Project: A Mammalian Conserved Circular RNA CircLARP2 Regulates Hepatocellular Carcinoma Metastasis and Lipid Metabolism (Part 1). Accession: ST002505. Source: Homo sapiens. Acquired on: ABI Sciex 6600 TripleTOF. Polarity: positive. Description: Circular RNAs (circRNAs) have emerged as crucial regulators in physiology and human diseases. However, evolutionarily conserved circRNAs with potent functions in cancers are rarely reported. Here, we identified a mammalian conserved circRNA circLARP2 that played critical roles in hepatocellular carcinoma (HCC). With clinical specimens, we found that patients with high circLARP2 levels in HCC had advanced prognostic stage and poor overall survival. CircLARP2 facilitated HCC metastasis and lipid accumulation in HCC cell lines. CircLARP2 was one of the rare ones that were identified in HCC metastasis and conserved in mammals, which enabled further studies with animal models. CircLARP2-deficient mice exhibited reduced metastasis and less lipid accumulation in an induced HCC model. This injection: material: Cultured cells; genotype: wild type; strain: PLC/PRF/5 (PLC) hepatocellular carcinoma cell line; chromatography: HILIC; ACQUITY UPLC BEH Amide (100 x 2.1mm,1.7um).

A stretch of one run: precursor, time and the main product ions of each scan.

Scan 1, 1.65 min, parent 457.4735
228.235 : 1000 | 256.273 : 554 | 457.477 : 296 | 212.232 : 99 | 254.800 : 99 | 399.031 : 99

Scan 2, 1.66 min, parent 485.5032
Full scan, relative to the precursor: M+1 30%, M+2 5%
256.264 : 1000 | 485.503 : 146 | 284.294 : 84 | 228.226 : 49

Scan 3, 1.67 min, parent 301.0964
137.061 : 1000 | 136.059 : 870 | 63.004 : 124 | 45.032 : 77 | 89.061 : 77 | 283.300 : 62 | 97.023 : 46 | 138.064 : 46

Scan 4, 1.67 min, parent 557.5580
557.556 : 1000 | 256.260 : 123 | 133.081 : 92 | 133.091 : 92 | 177.112 : 92 | 284.287 : 92 | 89.055 : 61 | 89.064 : 61 |
178.112 : 61 | 312.348 : 61 | 328.338 : 61 | 371.219 : 61 | 372.211 : 61 | 372.227 : 61 | 415.003 : 61 | 300.285 : 31 |
300.305 : 31 | 327.198 : 31

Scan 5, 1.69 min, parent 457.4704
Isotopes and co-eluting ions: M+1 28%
256.267 : 1000 | 228.230 : 971 | 284.299 : 136 | 200.200 : 82 | 102.092 : 55

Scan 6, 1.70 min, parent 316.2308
97.024 : 1000 | 97.034 : 1000 | 157.073 : 1000 | 212.240 : 1000 | 256.096 : 1000 | 57.073 : 667 | 58.062 : 667 | 69.066 : 667 |
73.032 : 667 | 86.990 : 667 | 87.025 : 667 | 212.253 : 667 | 253.076 : 667 | 270.230 : 667 | 298.278 : 667 | 298.307 : 667 |
55.052 : 333 | 55.056 : 333

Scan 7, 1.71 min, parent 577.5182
577.515 : 1000 | 95.084 : 166 | 239.240 : 109 | 57.068 : 57 | 71.083 : 57 | 83.083 : 57 | 83.095 : 57 | 121.097 : 57 |
125.140 : 57 | 133.087 : 57 | 199.120 : 57 | 246.235 : 57 | 246.246 : 57 | 265.239 : 57

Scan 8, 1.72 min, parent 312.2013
83.087 : 1000 | 136.062 : 1000 | 55.055 : 666 | 89.059 : 666 | 182.053 : 666 | 45.035 : 333 | 57.067 : 333 | 62.057 : 333 |
83.080 : 333 | 87.043 : 333 | 88.077 : 333 | 95.091 : 333 | 123.116 : 333 | 238.131 : 333 | 266.072 : 333 | 269.070 : 333 |
284.121 : 333

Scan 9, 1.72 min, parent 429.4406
200.205 : 1000 | 256.262 : 1000 | 228.227 : 800 | 326.294 : 600 | 85.026 : 200 | 112.892 : 200 | 116.052 : 200 | 123.116 : 200 |
130.051 : 200 | 221.973 : 200 | 228.212 : 200 | 268.280 : 200 | 283.243 : 200 | 326.264 : 200 | 330.335 : 200 | 412.291 : 200

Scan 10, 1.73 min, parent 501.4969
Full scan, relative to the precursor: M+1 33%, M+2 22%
256.269 : 1000 | 501.496 : 1000 | 228.216 : 667 | 228.227 : 333 | 300.293 : 333

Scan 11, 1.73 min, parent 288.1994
69.068 : 1000 | 270.230 : 667 | 58.064 : 333 | 102.054 : 333 | 106.092 : 333 | 116.055 : 333 | 116.075 : 333 | 226.242 : 333 |
226.259 : 333 | 270.247 : 333

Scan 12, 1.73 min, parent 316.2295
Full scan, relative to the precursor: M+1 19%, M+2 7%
60.041 : 1000 | 81.068 : 1000 | 86.986 : 1000 | 87.022 : 1000 | 55.053 : 500 | 88.023 : 500 | 88.069 : 500 | 95.082 : 500 |
109.098 : 500 | 121.098 : 500 | 136.054 : 500 | 256.116 : 500 | 268.241 : 500 | 270.217 : 500 | 316.227 : 500

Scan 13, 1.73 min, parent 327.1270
98.988 : 1000 | 45.033 : 800 | 89.061 : 600 | 100.050 : 400 | 195.088 : 400 | 264.064 : 400 | 88.015 : 200 | 116.043 : 200 |
133.083 : 200 | 136.062 : 200 | 153.062 : 200 | 208.073 : 200 | 215.013 : 200 | 233.039 : 200 | 238.059 : 200 | 251.043 : 200 |
254.067 : 200 | 265.079 : 200

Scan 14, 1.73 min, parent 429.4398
200.197 : 1000 | 228.229 : 1000 | 256.260 : 667 | 130.049 : 333 | 268.291 : 333 | 326.279 : 333 | 326.310 : 333 | 341.025 : 333

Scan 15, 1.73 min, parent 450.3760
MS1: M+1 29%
450.370 : 1000 | 344.312 : 400 | 300.281 : 200 | 338.016 : 200 | 388.317 : 200

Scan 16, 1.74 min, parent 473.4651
256.262 : 1000

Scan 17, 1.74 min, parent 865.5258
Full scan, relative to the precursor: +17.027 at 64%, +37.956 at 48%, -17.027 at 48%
780.527 : 1000 | 780.571 : 750 | 865.529 : 750 | 770.502 : 500 | 780.606 : 500 | 725.552 : 250 | 770.474 : 250 | 770.568 : 250 |
770.595 : 250

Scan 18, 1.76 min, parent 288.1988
116.070 : 1000 | 270.256 : 1000 | 69.068 : 666 | 102.095 : 666 | 156.076 : 666 | 226.254 : 666 | 270.240 : 666 | 270.288 : 666 |
67.057 : 333 | 72.076 : 333 | 73.025 : 333 | 81.069 : 333 | 87.029 : 333 | 88.077 : 333 | 95.088 : 333 | 104.070 : 333 |
106.086 : 333 | 116.058 : 333

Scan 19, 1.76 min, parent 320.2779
228.233 : 1000 | 158.045 : 750 | 107.089 : 250 | 120.085 : 250 | 132.100 : 250 | 228.220 : 250 | 258.264 : 250 | 272.281 : 250 |
302.301 : 250

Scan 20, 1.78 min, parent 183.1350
98.983 : 1000 | 80.976 : 149 | 77.039 : 74 | 105.033 : 74

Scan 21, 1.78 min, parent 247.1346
88.077 : 1000 | 229.243 : 1000 | 69.071 : 667 | 70.063 : 667 | 106.081 : 667 | 136.066 : 667 | 57.065 : 333 | 70.074 : 333 |
71.062 : 333 | 79.050 : 333 | 81.070 : 333 | 83.081 : 333 | 83.089 : 333 | 86.989 : 333 | 87.026 : 333 | 89.079 : 333 |
102.087 : 333 | 116.052 : 333

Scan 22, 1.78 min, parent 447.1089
89.053 : 1000 | 149.023 : 1000

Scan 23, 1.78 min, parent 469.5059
300.868 : 1000

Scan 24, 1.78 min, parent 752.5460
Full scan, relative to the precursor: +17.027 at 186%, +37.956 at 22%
361.267 : 1000 | 184.065 : 500 | 693.428 : 500 | 693.450 : 500 | 693.469 : 500

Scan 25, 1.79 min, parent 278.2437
46.065 : 1000 | 113.076 : 1000 | 189.051 : 1000

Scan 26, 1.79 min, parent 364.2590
266.286 : 1000 | 266.268 : 333 | 266.304 : 333

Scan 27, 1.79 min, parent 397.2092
133.089 : 1000 | 251.091 : 1000 | 265.061 : 1000 | 265.081 : 1000 | 362.008 : 1000 | 397.210 : 1000

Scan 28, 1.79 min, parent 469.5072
169.030 : 1000 | 178.112 : 1000 | 256.261 : 1000 | 284.150 : 1000 | 284.288 : 1000 | 451.207 : 1000

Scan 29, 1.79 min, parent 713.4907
654.439 : 1000 | 184.078 : 333 | 298.087 : 333 | 653.430 : 333 | 654.472 : 333

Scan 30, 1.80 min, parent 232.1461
161.087 : 1000 | 160.081 : 219 | 133.091 : 137 | 146.060 : 70 | 146.070 : 70 | 132.083 : 53
